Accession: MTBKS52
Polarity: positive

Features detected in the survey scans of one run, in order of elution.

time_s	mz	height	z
440	130.966	6.0e1	-
442	128.951	5.0e1	-
442	186.957	4.0e1	-
443	141.961	3.9e1	-
444	401.178	4.7e1	-
444	396.218	2.6e1	-
445	473.137	2.8e1	-
446	473.121	2.1e1	-
446	110.017	2.1e1	-
452	147.117	9.0e1	-
452	323.081	5.8e1	1
452	510.189	3.8e1	-
452	238.067	3.8e1	-
453	285.065	2.7e1	-
455	736.387	3.0e1	-
455	426.170	4.1e1	-
455	589.453	2.9e1	-
455	125.097	2.4e1	-
455	590.438	2.0e1	-
456	713.402	7.6e1	-
456	699.429	7.0e1	1
456	625.458	6.9e1	-
456	607.455	6.2e1	1
456	135.117	6.1e1	-
456	1100.564	4.6e1	1
456	1044.624	4.1e1	-
456	723.400	3.5e1	-
456	308.093	2.9e1	-
456	685.452	9.6e1	-
456	712.401	8.5e1	-
456	348.276	6.3e1	-
456	133.101	6.1e1	-
456	376.302	6.0e1	-
456	1097.558	5.7e1	1
456	259.207	5.2e1	-
456	362.284	4.6e1	-
456	851.530	4.6e1	-
456	171.101	4.5e1	-
456	151.111	4.3e1	-
456	736.372	4.1e1	1
